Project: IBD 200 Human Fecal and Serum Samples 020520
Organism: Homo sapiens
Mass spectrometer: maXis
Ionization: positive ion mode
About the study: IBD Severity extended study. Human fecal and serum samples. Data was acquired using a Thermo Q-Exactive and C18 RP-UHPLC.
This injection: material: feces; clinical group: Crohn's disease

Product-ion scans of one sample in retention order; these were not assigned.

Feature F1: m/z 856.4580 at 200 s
214.120 3 / 284.122 15 / 369.210 4 / 397.207 24 / 398.212 4 / 496.275 16 / 497.232 6 / 582.321 3 / 610.320 9 / 643.331 100 / 644.333 30 / 645.336 15 / 709.386 6 / 710.384 6

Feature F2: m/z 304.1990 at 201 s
70.066 38 / 72.079 11 / 86.097 6 / 116.069 21 / 143.117 7 / 169.132 100 / 170.137 9 / 171.150 7 / 197.127 72 / 198.131 11 / 213.122 18 / 296.193 31 / 297.201 6 / 302.149 5

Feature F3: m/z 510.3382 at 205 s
70.063 7 / 116.073 8 / 153.018 6 / 155.118 5 / 169.134 41 / 170.135 10 / 171.149 5 / 172.148 4 / 197.128 100 / 199.143 8 / 213.126 4 / 256.154 5 / 296.195 50 / 297.198 7

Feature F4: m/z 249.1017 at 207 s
68.996 44 / 87.008 5 / 107.047 5 / 111.007 97 / 112.012 7 / 113.011 5 / 115.040 17 / 129.018 4 / 133.049 4 / 139.002 100 / 140.007 9 / 157.049 12 / 158.052 5

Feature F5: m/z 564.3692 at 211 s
89.060 68 / 90.064 14 / 133.084 100 / 177.112 37 / 217.081 10 / 221.136 14 / 548.329 10

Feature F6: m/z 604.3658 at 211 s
70.065 9 / 89.060 13 / 116.069 11 / 169.134 30 / 197.128 64 / 198.129 4 / 213.122 84 / 214.128 5 / 296.196 100 / 297.203 10 / 367.272 4 / 395.267 26 / 396.262 6 / 492.311 4

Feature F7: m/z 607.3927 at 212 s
70.065 10 / 116.068 6 / 169.132 28 / 197.128 93 / 198.132 16 / 213.123 100 / 214.126 24 / 294.172 4 / 296.196 97 / 297.202 21 / 367.271 9 / 393.251 7 / 395.264 20 / 396.266 7

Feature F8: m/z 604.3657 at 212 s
70.066 8 / 116.068 7 / 169.132 29 / 197.127 59 / 198.129 9 / 199.145 4 / 213.123 81 / 214.123 14 / 296.197 100 / 297.199 10 / 367.271 11 / 395.260 17 / 396.272 5 / 492.318 4

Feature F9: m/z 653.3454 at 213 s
455.274 100

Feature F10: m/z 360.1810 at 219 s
188.562 33 / 259.106 54 / 303.504 33 / 360.180 100

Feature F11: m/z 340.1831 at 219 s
89.058 97 / 131.069 62 / 133.085 100 / 253.046 41

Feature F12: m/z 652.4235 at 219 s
89.060 47 / 131.068 13 / 133.085 100 / 177.110 32 / 221.138 19 / 337.096 12 / 449.971 11
